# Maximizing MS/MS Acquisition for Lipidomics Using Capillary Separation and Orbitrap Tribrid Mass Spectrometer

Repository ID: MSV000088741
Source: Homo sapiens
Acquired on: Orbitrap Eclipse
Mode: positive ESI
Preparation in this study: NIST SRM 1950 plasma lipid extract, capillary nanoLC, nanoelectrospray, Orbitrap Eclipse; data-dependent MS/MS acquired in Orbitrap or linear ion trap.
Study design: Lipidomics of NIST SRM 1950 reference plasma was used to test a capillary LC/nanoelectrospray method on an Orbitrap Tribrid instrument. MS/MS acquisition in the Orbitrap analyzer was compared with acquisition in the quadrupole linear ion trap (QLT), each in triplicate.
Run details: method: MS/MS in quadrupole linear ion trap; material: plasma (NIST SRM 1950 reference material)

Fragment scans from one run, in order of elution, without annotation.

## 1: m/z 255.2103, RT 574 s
-----
54.9361 Th, 51
57.0121 Th, 100
81.0360 Th, 70
83.0660 Th, 77
85.0090 Th, 45
91.0530 Th, 43
95.0750 Th, 47
98.9600 Th, 82
109.0560 Th, 45
111.0731 Th, 70
114.0311 Th, 48
116.9911 Th, 44
121.0710 Th, 42
123.1301 Th, 69
133.0361 Th, 50
135.0130 Th, 53
142.1100 Th, 50
158.9951 Th, 52
-----

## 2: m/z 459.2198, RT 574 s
-----
72.9280 Th, 19
102.0301 Th, 10
123.0540 Th, 23
133.1020 Th, 10
148.9261 Th, 57
167.0381 Th, 58
200.1710 Th, 8
202.0300 Th, 11
216.2110 Th, 13
221.0121 Th, 46
225.0641 Th, 100
227.1290 Th, 11
239.1431 Th, 74
280.9280 Th, 12
295.0970 Th, 22
298.1960 Th, 7
298.9701 Th, 64
369.0440 Th, 10
-----

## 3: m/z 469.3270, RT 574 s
-----
80.9060 Th, 5
83.0230 Th, 4
86.0820 Th, 5
102.0981 Th, 100
123.1291 Th, 23
168.0910 Th, 27
171.0960 Th, 5
184.2251 Th, 29
202.1351 Th, 6
286.1820 Th, 8
302.2550 Th, 5
329.2270 Th, 7
345.1041 Th, 4
369.2620 Th, 44
423.1110 Th, 8
439.1620 Th, 8
451.1660 Th, 19
452.1960 Th, 31
-----

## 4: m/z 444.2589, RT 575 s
-----
56.9991 Th, 7
71.0471 Th, 12
86.0751 Th, 3
123.1040 Th, 4
139.0591 Th, 14
149.0930 Th, 2
185.1250 Th, 28
203.0831 Th, 100
239.0811 Th, 2
315.2420 Th, 3
-----

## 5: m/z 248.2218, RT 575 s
-----
56.9591 Th, 13
59.0140 Th, 3
60.0431 Th, 4
68.9550 Th, 3
70.0060 Th, 5
81.0220 Th, 3
82.9810 Th, 3
83.9991 Th, 4
88.0270 Th, 15
106.0871 Th, 100
116.0101 Th, 3
123.0620 Th, 3
147.1280 Th, 6
188.1060 Th, 4
189.0770 Th, 5
205.9081 Th, 3
219.8971 Th, 3
229.9950 Th, 4
-----

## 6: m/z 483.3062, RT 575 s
-----
58.8880 Th, 6
102.0360 Th, 100
123.1380 Th, 36
133.0870 Th, 7
138.0410 Th, 7
182.1060 Th, 31
184.0770 Th, 29
202.0841 Th, 14
216.0990 Th, 6
298.1190 Th, 10
302.2750 Th, 7
333.2630 Th, 6
383.0470 Th, 27
383.4180 Th, 13
385.1310 Th, 11
423.1341 Th, 8
447.3950 Th, 7
465.1490 Th, 12
-----

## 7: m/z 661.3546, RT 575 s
-----
84.1050 Th, 11
102.1170 Th, 67
123.0840 Th, 17
128.0090 Th, 9
133.1120 Th, 15
145.1120 Th, 8
184.1321 Th, 12
216.1030 Th, 13
284.0970 Th, 10
300.0951 Th, 8
454.1070 Th, 12
496.6530 Th, 9
514.3190 Th, 10
517.9551 Th, 14
540.5001 Th, 9
559.8250 Th, 8
561.2640 Th, 100
614.3090 Th, 13
-----

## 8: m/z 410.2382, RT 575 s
-----
80.9830 Th, 56
83.0720 Th, 27
85.0420 Th, 31
86.0140 Th, 52
95.0331 Th, 32
97.0830 Th, 80
100.9120 Th, 49
113.0990 Th, 44
114.9620 Th, 30
123.1011 Th, 100
131.0730 Th, 63
171.1140 Th, 27
183.9880 Th, 34
202.0241 Th, 38
228.9331 Th, 31
230.0820 Th, 37
350.2180 Th, 55
392.2310 Th, 33
-----

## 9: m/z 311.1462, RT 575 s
-----
56.9660 Th, 7
69.0860 Th, 4
72.9911 Th, 16
83.0051 Th, 4
85.0001 Th, 5
91.1161 Th, 16
123.1000 Th, 10
143.0210 Th, 4
144.9290 Th, 4
147.0121 Th, 6
164.9421 Th, 4
202.1361 Th, 5
221.0760 Th, 77
225.0350 Th, 38
226.9690 Th, 7
239.0380 Th, 100
251.0410 Th, 6
293.2130 Th, 9
-----

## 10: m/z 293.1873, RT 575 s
-----
57.0261 Th, 20
58.0591 Th, 13
58.9250 Th, 15
61.9411 Th, 14
81.0050 Th, 34
84.0520 Th, 17
94.9991 Th, 13
101.0331 Th, 100
102.1080 Th, 80
123.1200 Th, 71
143.0230 Th, 16
145.1151 Th, 23
148.9420 Th, 16
165.0560 Th, 14
175.0040 Th, 10
193.0780 Th, 35
202.0791 Th, 80
275.2260 Th, 22
-----

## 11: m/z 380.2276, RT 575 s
-----
57.9261 Th, 25
81.0570 Th, 39
84.0480 Th, 38
97.0980 Th, 31
99.0920 Th, 49
101.0031 Th, 43
113.0531 Th, 30
115.0650 Th, 25
123.1131 Th, 100
133.0300 Th, 28
143.1210 Th, 46
144.9240 Th, 27
184.0411 Th, 25
202.1801 Th, 63
216.0141 Th, 40
250.1181 Th, 25
273.1230 Th, 25
322.2810 Th, 47
-----

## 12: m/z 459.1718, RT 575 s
-----
81.0010 Th, 6
102.0970 Th, 19
119.1321 Th, 5
123.1401 Th, 45
133.1450 Th, 5
145.0550 Th, 6
158.9420 Th, 15
175.9810 Th, 5
189.1360 Th, 6
202.0400 Th, 5
216.1210 Th, 98
226.0450 Th, 5
246.0880 Th, 100
260.0850 Th, 5
300.0720 Th, 6
320.1960 Th, 11
328.2231 Th, 5
360.0980 Th, 40
-----

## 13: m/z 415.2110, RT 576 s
-----
72.9850 Th, 4
91.0190 Th, 5
119.0601 Th, 100
123.1070 Th, 6
124.0291 Th, 2
133.1041 Th, 2
135.0930 Th, 3
142.9261 Th, 11
177.9401 Th, 3
202.1400 Th, 3
344.9900 Th, 9
397.0180 Th, 2
-----

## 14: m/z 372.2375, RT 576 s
-----
73.0621 Th, 7
91.0640 Th, 13
101.0260 Th, 8
102.0841 Th, 6
111.0340 Th, 7
123.1320 Th, 17
129.0551 Th, 8
143.0991 Th, 4
147.0980 Th, 7
148.0360 Th, 13
158.0540 Th, 23
158.9230 Th, 5
175.9940 Th, 100
202.0950 Th, 6
216.0730 Th, 25
285.0280 Th, 5
285.9510 Th, 13
355.9920 Th, 4
-----

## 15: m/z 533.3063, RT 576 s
-----
81.0060 Th, 10
102.1340 Th, 100
123.1090 Th, 44
167.0010 Th, 14
184.1441 Th, 17
197.1560 Th, 10
201.9931 Th, 18
216.0291 Th, 16
221.0381 Th, 25
225.0010 Th, 19
239.0190 Th, 47
285.2130 Th, 11
295.1301 Th, 12
298.8640 Th, 10
299.1831 Th, 8
302.1121 Th, 11
369.1790 Th, 10
433.3271 Th, 9
-----

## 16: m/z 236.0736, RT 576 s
-----
55.9410 Th, 24
57.0140 Th, 66
58.0470 Th, 20
59.0330 Th, 13
77.0810 Th, 14
95.0680 Th, 61
104.0590 Th, 31
105.0970 Th, 14
133.0871 Th, 20
141.0160 Th, 55
158.9960 Th, 13
162.1001 Th, 12
176.0190 Th, 13
179.1260 Th, 26
180.0121 Th, 67
189.9980 Th, 15
218.1331 Th, 19
219.1010 Th, 100
-----

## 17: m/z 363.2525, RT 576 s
-----
56.9530 Th, 46
102.0781 Th, 24
121.0940 Th, 100
123.0890 Th, 64
135.0121 Th, 23
145.1190 Th, 29
147.0310 Th, 24
148.9281 Th, 91
187.0900 Th, 25
202.1140 Th, 44
241.1030 Th, 28
251.1070 Th, 28
267.1780 Th, 44
269.2000 Th, 43
291.2600 Th, 36
309.1750 Th, 58
327.2440 Th, 75
345.3800 Th, 25
-----

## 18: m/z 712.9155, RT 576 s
-----
84.0130 Th, 27
123.1350 Th, 50
158.9851 Th, 20
166.1120 Th, 26
202.0850 Th, 38
216.0880 Th, 100
217.0840 Th, 16
284.3100 Th, 14
284.7070 Th, 14
285.1011 Th, 48
298.1590 Th, 33
360.2560 Th, 20
385.1110 Th, 16
392.3230 Th, 21
464.1380 Th, 20
505.4650 Th, 44
605.9010 Th, 43
699.5190 Th, 15
-----

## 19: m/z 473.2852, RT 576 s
-----
102.0820 Th, 100
119.1120 Th, 17
123.1240 Th, 66
124.0791 Th, 17
156.1200 Th, 15
164.9160 Th, 21
184.1540 Th, 13
193.0491 Th, 10
197.0231 Th, 11
202.0590 Th, 20
216.0890 Th, 33
258.1160 Th, 43
259.0341 Th, 20
267.1530 Th, 11
302.0930 Th, 12
333.1660 Th, 11
373.2050 Th, 29
385.0830 Th, 12
-----

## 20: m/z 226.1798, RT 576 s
-----
54.9501 Th, 100
57.0411 Th, 12
68.9781 Th, 15
72.9980 Th, 18
81.0670 Th, 10
83.0370 Th, 55
84.0290 Th, 8
84.9861 Th, 9
91.0220 Th, 20
95.0200 Th, 17
97.0790 Th, 9
107.0331 Th, 10
109.1420 Th, 16
121.1360 Th, 14
123.0991 Th, 11
148.9980 Th, 9
151.0511 Th, 7
209.2520 Th, 15
-----

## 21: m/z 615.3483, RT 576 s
-----
84.0950 Th, 8
100.0930 Th, 9
123.0971 Th, 54
124.0910 Th, 16
184.1020 Th, 23
200.2180 Th, 24
202.0360 Th, 17
216.1320 Th, 100
246.1740 Th, 27
255.0570 Th, 8
298.0480 Th, 10
301.1670 Th, 9
314.2191 Th, 26
357.2000 Th, 9
371.1720 Th, 49
401.3020 Th, 78
475.3590 Th, 11
515.2471 Th, 51
-----

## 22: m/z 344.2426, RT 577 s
-----
56.9920 Th, 20
80.9990 Th, 23
86.0340 Th, 35
89.0030 Th, 35
90.9670 Th, 25
95.0700 Th, 21
100.0620 Th, 26
102.0930 Th, 37
109.0710 Th, 20
123.1290 Th, 100
133.0420 Th, 25
144.1001 Th, 72
145.0670 Th, 22
202.1271 Th, 34
203.0671 Th, 74
212.2130 Th, 23
291.0240 Th, 27
327.1671 Th, 42
-----

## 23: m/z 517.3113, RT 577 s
-----
84.0250 Th, 7
123.0910 Th, 19
168.1211 Th, 6
184.0930 Th, 5
200.2200 Th, 35
202.1310 Th, 9
221.1081 Th, 7
225.0441 Th, 6
239.1050 Th, 7
255.0640 Th, 5
257.2291 Th, 26
302.1760 Th, 16
328.1680 Th, 10
384.2560 Th, 12
385.2780 Th, 6
417.0990 Th, 6
449.2610 Th, 5
517.3051 Th, 100
-----

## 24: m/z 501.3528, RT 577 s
-----
58.8890 Th, 10
102.0820 Th, 100
123.0950 Th, 40
141.9630 Th, 10
143.0181 Th, 9
184.0830 Th, 27
200.1420 Th, 53
202.0200 Th, 15
236.9400 Th, 10
241.1170 Th, 15
255.0061 Th, 10
257.1790 Th, 48
302.0930 Th, 15
356.3571 Th, 15
387.3940 Th, 10
401.1331 Th, 30
471.4370 Th, 30
483.1860 Th, 10
-----

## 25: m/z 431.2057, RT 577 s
-----
98.9731 Th, 19
102.1060 Th, 4
107.0950 Th, 10
114.9740 Th, 4
117.0250 Th, 16
119.0640 Th, 100
123.1090 Th, 17
124.0860 Th, 10
133.0510 Th, 8
135.0260 Th, 37
143.0540 Th, 4
158.9971 Th, 6
202.1070 Th, 4
208.9880 Th, 4
216.1281 Th, 50
217.2130 Th, 45
360.8531 Th, 4
413.2570 Th, 4
-----

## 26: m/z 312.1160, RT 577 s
-----
57.0470 Th, 20
81.0370 Th, 11
84.0630 Th, 13
85.0040 Th, 37
85.9941 Th, 15
91.0811 Th, 15
109.0600 Th, 11
123.1600 Th, 30
195.1510 Th, 10
221.1510 Th, 68
222.0840 Th, 70
224.9311 Th, 20
226.0340 Th, 35
228.1110 Th, 12
239.0170 Th, 35
240.0240 Th, 100
264.2271 Th, 82
294.2810 Th, 18
-----

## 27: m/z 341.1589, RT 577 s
-----
54.9190 Th, 14
56.9640 Th, 12
57.9901 Th, 15
81.0281 Th, 12
85.0160 Th, 13
91.0930 Th, 100
99.0171 Th, 67
114.0350 Th, 25
123.0711 Th, 30
133.0200 Th, 18
140.1180 Th, 17
146.8291 Th, 11
164.9581 Th, 16
177.0640 Th, 47
209.0240 Th, 10
254.0371 Th, 10
323.0400 Th, 11
325.0200 Th, 38
-----

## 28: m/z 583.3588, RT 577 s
-----
83.9930 Th, 19
102.1401 Th, 60
123.0700 Th, 53
184.1510 Th, 26
202.0890 Th, 35
216.1440 Th, 96
284.1380 Th, 18
285.1560 Th, 18
298.2710 Th, 29
325.7670 Th, 23
334.7250 Th, 44
369.2371 Th, 17
375.7491 Th, 50
426.3361 Th, 15
432.8280 Th, 37
476.3580 Th, 100
485.3160 Th, 27
533.4020 Th, 24
-----

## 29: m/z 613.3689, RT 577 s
-----
84.0591 Th, 12
102.0660 Th, 48
123.0041 Th, 65
163.0290 Th, 10
167.1020 Th, 10
184.0660 Th, 22
202.1630 Th, 32
216.1281 Th, 91
241.0741 Th, 12
246.1980 Th, 24
312.1190 Th, 100
356.1550 Th, 24
357.1410 Th, 23
357.9840 Th, 11
358.2890 Th, 11
369.1370 Th, 17
399.2400 Th, 32
513.5670 Th, 11
-----

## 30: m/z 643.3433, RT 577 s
-----
81.0990 Th, 8
84.0310 Th, 8
102.0490 Th, 21
123.1370 Th, 56
159.0650 Th, 6
176.1270 Th, 5
184.0120 Th, 15
202.0770 Th, 7
216.1110 Th, 100
260.0670 Th, 22
298.2650 Th, 9
302.1151 Th, 7
342.0810 Th, 10
382.1060 Th, 7
382.4170 Th, 13
385.3230 Th, 10
429.2191 Th, 72
543.1050 Th, 7
-----

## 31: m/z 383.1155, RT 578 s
-----
83.9891 Th, 22
95.0340 Th, 10
99.0980 Th, 11
123.1411 Th, 36
143.1250 Th, 12
173.0410 Th, 10
184.0950 Th, 13
193.0601 Th, 10
202.2290 Th, 25
203.0831 Th, 100
216.1660 Th, 32
241.9750 Th, 19
284.3050 Th, 11
285.2061 Th, 12
323.1210 Th, 10
327.0180 Th, 13
347.2270 Th, 9
365.1541 Th, 20
-----

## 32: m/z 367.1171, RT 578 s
-----
56.9930 Th, 17
58.9010 Th, 35
81.0920 Th, 23
83.9930 Th, 14
84.9970 Th, 21
102.0300 Th, 16
123.0860 Th, 61
143.0550 Th, 25
184.2010 Th, 12
186.9781 Th, 15
193.1830 Th, 10
201.1480 Th, 11
202.1521 Th, 45
203.0930 Th, 100
225.9730 Th, 41
243.9601 Th, 58
331.1320 Th, 13
349.2080 Th, 13
-----

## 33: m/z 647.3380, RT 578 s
-----
81.0910 Th, 11
97.0531 Th, 9
102.0930 Th, 17
123.0851 Th, 54
133.1550 Th, 17
166.0910 Th, 10
184.0250 Th, 11
202.0410 Th, 56
216.1400 Th, 100
216.8520 Th, 10
217.1860 Th, 37
284.1880 Th, 17
387.1550 Th, 10
433.1971 Th, 30
434.2560 Th, 47
485.1811 Th, 18
548.4040 Th, 14
631.0960 Th, 13
-----

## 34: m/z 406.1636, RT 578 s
-----
72.9810 Th, 10
81.0570 Th, 13
84.0330 Th, 11
97.0870 Th, 14
102.0700 Th, 11
123.1591 Th, 36
135.0800 Th, 30
145.0940 Th, 10
163.0521 Th, 9
179.1410 Th, 20
192.1010 Th, 12
193.1580 Th, 8
202.1320 Th, 20
207.0940 Th, 14
210.0830 Th, 100
227.1481 Th, 11
250.9381 Th, 10
388.2000 Th, 10
-----

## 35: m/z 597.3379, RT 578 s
-----
83.9020 Th, 6
102.1100 Th, 11
123.0880 Th, 47
138.1090 Th, 9
182.1000 Th, 40
184.0630 Th, 18
202.1320 Th, 15
213.0450 Th, 7
216.0361 Th, 100
228.1711 Th, 9
284.2230 Th, 8
298.1241 Th, 9
311.0891 Th, 6
371.0830 Th, 6
383.2900 Th, 99
465.3640 Th, 9
497.1370 Th, 10
579.3610 Th, 8
-----

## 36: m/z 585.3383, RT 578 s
-----
81.0770 Th, 9
84.0100 Th, 5
102.0690 Th, 25
123.1401 Th, 40
132.9850 Th, 5
140.0731 Th, 5
166.1130 Th, 7
184.1510 Th, 21
202.1490 Th, 36
216.1100 Th, 100
284.2021 Th, 25
285.0800 Th, 6
298.1720 Th, 6
324.2330 Th, 16
371.1680 Th, 78
385.2550 Th, 20
467.1420 Th, 5
485.2860 Th, 8
-----

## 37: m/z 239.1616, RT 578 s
-----
44.9011 Th, 19
56.9621 Th, 18
68.9590 Th, 7
73.0040 Th, 12
89.0491 Th, 14
91.1200 Th, 20
95.0780 Th, 8
105.0331 Th, 13
109.0421 Th, 12
121.0190 Th, 9
123.1080 Th, 17
133.1630 Th, 9
137.1100 Th, 9
165.0301 Th, 10
179.0560 Th, 13
193.1111 Th, 11
221.0470 Th, 36
239.1600 Th, 100
-----

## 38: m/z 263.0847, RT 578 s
-----
56.9440 Th, 6
80.9500 Th, 15
83.0141 Th, 9
94.9510 Th, 7
107.1300 Th, 6
123.0320 Th, 11
132.9760 Th, 7
145.0530 Th, 5
151.0360 Th, 5
159.0490 Th, 7
163.0460 Th, 21
163.9610 Th, 21
164.9380 Th, 11
188.9771 Th, 8
203.0730 Th, 11
205.1051 Th, 9
221.0670 Th, 100
245.0381 Th, 13
-----

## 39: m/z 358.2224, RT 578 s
-----
54.9271 Th, 6
56.9860 Th, 5
81.0751 Th, 5
99.1151 Th, 100
101.0300 Th, 5
102.0760 Th, 30
123.1480 Th, 13
144.1270 Th, 11
158.1100 Th, 3
184.1461 Th, 5
201.1290 Th, 6
218.1080 Th, 16
225.1600 Th, 5
239.1960 Th, 3
258.2100 Th, 67
269.1060 Th, 14
277.2390 Th, 3
358.2180 Th, 65
-----

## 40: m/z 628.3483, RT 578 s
-----
99.0820 Th, 5
102.0180 Th, 7
119.0940 Th, 12
133.1530 Th, 5
134.9800 Th, 5
169.1010 Th, 5
183.9661 Th, 10
202.0630 Th, 10
216.0950 Th, 8
223.1720 Th, 5
227.1600 Th, 7
240.9831 Th, 5
297.1250 Th, 5
394.2320 Th, 8
427.1940 Th, 24
471.1910 Th, 11
488.2600 Th, 9
528.2600 Th, 100
-----

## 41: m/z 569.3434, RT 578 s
-----
81.0710 Th, 28
83.9861 Th, 30
124.1181 Th, 39
140.1111 Th, 35
154.1021 Th, 35
167.9140 Th, 30
184.1650 Th, 39
202.0560 Th, 100
215.9790 Th, 27
243.1080 Th, 34
284.0311 Th, 29
285.1050 Th, 38
355.1020 Th, 47
369.3300 Th, 76
426.1940 Th, 31
487.3421 Th, 27
498.1891 Th, 38
551.3130 Th, 36
-----

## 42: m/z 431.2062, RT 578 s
-----
73.9800 Th, 6
81.0701 Th, 7
98.9990 Th, 5
107.0291 Th, 8
117.0330 Th, 8
119.1271 Th, 100
120.0500 Th, 24
123.1240 Th, 19
133.0780 Th, 8
135.0721 Th, 45
136.0880 Th, 11
159.0320 Th, 5
202.1640 Th, 10
216.1000 Th, 9
217.1070 Th, 5
218.0060 Th, 6
285.0010 Th, 5
414.1250 Th, 5
-----

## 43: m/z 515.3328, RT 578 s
-----
81.1000 Th, 14
84.0531 Th, 13
102.0370 Th, 100
121.1130 Th, 14
123.1130 Th, 65
133.0530 Th, 16
137.0491 Th, 13
144.0910 Th, 25
181.0000 Th, 14
184.0630 Th, 26
202.1261 Th, 18
214.0650 Th, 17
284.7510 Th, 13
314.1630 Th, 13
371.3350 Th, 14
415.1880 Th, 27
468.2700 Th, 25
497.3120 Th, 26
-----

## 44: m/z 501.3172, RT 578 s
-----
58.9311 Th, 19
74.0650 Th, 19
97.0931 Th, 18
123.1031 Th, 100
142.0921 Th, 24
181.1270 Th, 20
182.9751 Th, 22
184.1140 Th, 47
195.0290 Th, 18
200.1530 Th, 89
202.0890 Th, 24
215.9501 Th, 19
255.1590 Th, 20
302.2300 Th, 27
329.3420 Th, 24
401.1971 Th, 59
455.0000 Th, 25
483.3020 Th, 31
-----

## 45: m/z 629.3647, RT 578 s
-----
84.0940 Th, 4
102.1190 Th, 13
123.0100 Th, 19
184.0990 Th, 12
202.1190 Th, 14
216.1281 Th, 8
246.0771 Th, 8
260.1631 Th, 30
286.0330 Th, 4
324.0960 Th, 4
328.1331 Th, 12
331.2390 Th, 3
371.2720 Th, 35
384.3651 Th, 3
385.1870 Th, 7
429.2220 Th, 5
529.3670 Th, 18
629.3740 Th, 100
-----

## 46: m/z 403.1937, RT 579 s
-----
81.0640 Th, 21
98.9901 Th, 100
100.0680 Th, 37
123.0571 Th, 47
171.0820 Th, 19
197.0401 Th, 17
202.1190 Th, 39
203.1070 Th, 17
221.9971 Th, 35
225.0830 Th, 52
226.0011 Th, 55
239.0831 Th, 29
240.0051 Th, 36
255.1380 Th, 20
295.1350 Th, 18
296.1510 Th, 51
299.9820 Th, 20
314.0810 Th, 17
-----

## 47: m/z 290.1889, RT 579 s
-----
80.9480 Th, 4
82.0260 Th, 6
99.0620 Th, 3
102.0230 Th, 3
105.0870 Th, 13
123.0760 Th, 7
124.1030 Th, 5
126.9771 Th, 3
143.1240 Th, 2
144.9700 Th, 4
150.0060 Th, 6
168.0220 Th, 100
169.0330 Th, 7
202.1050 Th, 4
227.0460 Th, 3
242.2141 Th, 2
255.2130 Th, 3
272.0951 Th, 8
-----

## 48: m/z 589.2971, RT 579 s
-----
101.9790 Th, 33
123.1110 Th, 100
138.0180 Th, 18
158.0001 Th, 33
197.1180 Th, 20
202.0800 Th, 38
216.2081 Th, 99
284.8260 Th, 31
334.7790 Th, 19
375.0440 Th, 95
389.0680 Th, 19
453.1251 Th, 34
456.1420 Th, 18
471.1930 Th, 15
529.2040 Th, 15
542.3530 Th, 17
559.4200 Th, 17
571.1770 Th, 35
-----

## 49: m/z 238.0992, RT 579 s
-----
56.9170 Th, 43
58.9311 Th, 17
71.0770 Th, 29
72.0960 Th, 34
87.0151 Th, 20
122.0460 Th, 32
131.1750 Th, 53
139.0270 Th, 66
163.9630 Th, 28
165.9850 Th, 65
167.0500 Th, 100
178.0180 Th, 18
179.9680 Th, 21
182.1460 Th, 37
202.0890 Th, 21
210.1071 Th, 38
220.1101 Th, 39
221.0081 Th, 18
-----

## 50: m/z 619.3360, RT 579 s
-----
80.9771 Th, 11
84.0521 Th, 15
100.1191 Th, 16
123.0720 Th, 47
136.0670 Th, 17
202.1380 Th, 100
216.0630 Th, 49
217.1650 Th, 13
260.0121 Th, 9
284.1810 Th, 17
298.1750 Th, 13
383.1451 Th, 25
386.2731 Th, 10
405.2231 Th, 16
419.1630 Th, 57
419.5121 Th, 34
582.9850 Th, 12
583.4091 Th, 21
-----

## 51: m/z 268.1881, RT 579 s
-----
55.0020 Th, 9
56.9551 Th, 13
69.0510 Th, 7
80.9791 Th, 8
89.0130 Th, 10
95.0580 Th, 11
109.1071 Th, 7
121.1230 Th, 7
123.0840 Th, 9
133.0640 Th, 13
134.8990 Th, 6
147.9250 Th, 7
168.0951 Th, 6
223.1070 Th, 6
226.1230 Th, 10
250.1131 Th, 100
250.9640 Th, 7
253.0871 Th, 7
-----

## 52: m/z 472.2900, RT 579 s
-----
81.0820 Th, 7
84.0440 Th, 9
99.0570 Th, 8
101.0290 Th, 8
102.1210 Th, 77
103.0451 Th, 20
123.1451 Th, 54
124.0600 Th, 10
132.9740 Th, 9
184.0430 Th, 12
202.0830 Th, 15
216.0791 Th, 100
218.0440 Th, 8
258.1551 Th, 98
325.1891 Th, 10
371.1380 Th, 13
372.1570 Th, 47
425.1830 Th, 9
-----

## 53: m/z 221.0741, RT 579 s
-----
57.0121 Th, 10
73.0861 Th, 95
91.0260 Th, 100
95.0171 Th, 11
105.0400 Th, 5
123.0840 Th, 7
133.0260 Th, 8
137.0910 Th, 13
151.0311 Th, 6
161.0460 Th, 9
163.0440 Th, 6
164.0460 Th, 19
165.0750 Th, 20
175.0851 Th, 9
179.1091 Th, 9
180.0420 Th, 12
193.0740 Th, 7
202.9890 Th, 13
-----

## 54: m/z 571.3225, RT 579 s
-----
80.9270 Th, 6
123.0461 Th, 42
124.1090 Th, 6
143.0180 Th, 6
144.1091 Th, 5
184.1301 Th, 5
202.1001 Th, 67
216.1030 Th, 8
284.0570 Th, 5
298.1290 Th, 7
314.2631 Th, 10
324.2880 Th, 15
331.2430 Th, 6
357.3741 Th, 6
371.2220 Th, 100
397.2701 Th, 5
511.0990 Th, 6
553.2250 Th, 10
-----

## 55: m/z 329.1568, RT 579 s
-----
80.9910 Th, 9
85.0751 Th, 10
95.0920 Th, 9
98.9691 Th, 100
123.0560 Th, 28
125.0951 Th, 7
137.1190 Th, 11
143.0880 Th, 7
174.9080 Th, 12
180.9320 Th, 9
183.0291 Th, 17
197.1200 Th, 16
202.1071 Th, 10
222.1411 Th, 9
240.0080 Th, 10
255.0390 Th, 27
269.1820 Th, 9
311.2110 Th, 13
-----

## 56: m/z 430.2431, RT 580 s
-----
80.9960 Th, 6
102.0681 Th, 4
107.0810 Th, 8
116.9910 Th, 7
119.0561 Th, 100
120.0900 Th, 19
123.1371 Th, 18
133.1150 Th, 11
135.0341 Th, 36
136.0630 Th, 10
145.0620 Th, 5
184.1630 Th, 10
202.1010 Th, 10
216.1560 Th, 9
217.2070 Th, 5
218.0871 Th, 6
346.1151 Th, 5
414.2440 Th, 6
-----

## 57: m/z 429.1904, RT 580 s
-----
81.0250 Th, 3
84.1080 Th, 2
115.0340 Th, 4
119.1011 Th, 8
120.1141 Th, 4
123.1401 Th, 24
133.0450 Th, 9
133.9980 Th, 4
159.0930 Th, 8
176.1591 Th, 4
215.7650 Th, 5
216.1131 Th, 100
242.1720 Th, 4
359.9240 Th, 3
-----

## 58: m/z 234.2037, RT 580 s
-----
55.0041 Th, 15
81.0240 Th, 8
82.9340 Th, 12
84.0180 Th, 9
89.0610 Th, 9
96.9800 Th, 8
101.0120 Th, 11
102.0601 Th, 13
111.0920 Th, 28
123.0280 Th, 8
129.0520 Th, 33
133.0671 Th, 9
136.8740 Th, 13
155.0621 Th, 65
173.0851 Th, 75
206.1000 Th, 11
216.1120 Th, 17
217.1391 Th, 100
-----

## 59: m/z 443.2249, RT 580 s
-----
81.0561 Th, 13
82.9931 Th, 12
102.0011 Th, 14
119.0510 Th, 32
123.0950 Th, 37
133.0410 Th, 100
142.9070 Th, 25
149.0390 Th, 22
156.1110 Th, 11
163.0480 Th, 17
166.9930 Th, 15
202.0241 Th, 12
221.0800 Th, 46
239.0620 Th, 79
255.0480 Th, 12
285.0010 Th, 15
299.0400 Th, 11
425.1750 Th, 15
-----

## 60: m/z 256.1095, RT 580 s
-----
54.9161 Th, 6
56.9990 Th, 9
68.9481 Th, 6
71.0161 Th, 11
72.0401 Th, 5
81.0350 Th, 9
95.0751 Th, 10
97.0110 Th, 8
114.1510 Th, 13
123.1360 Th, 5
132.9900 Th, 8
138.9980 Th, 10
165.9430 Th, 9
166.9371 Th, 16
183.8060 Th, 7
196.1521 Th, 7
202.1561 Th, 7
238.1400 Th, 100
-----
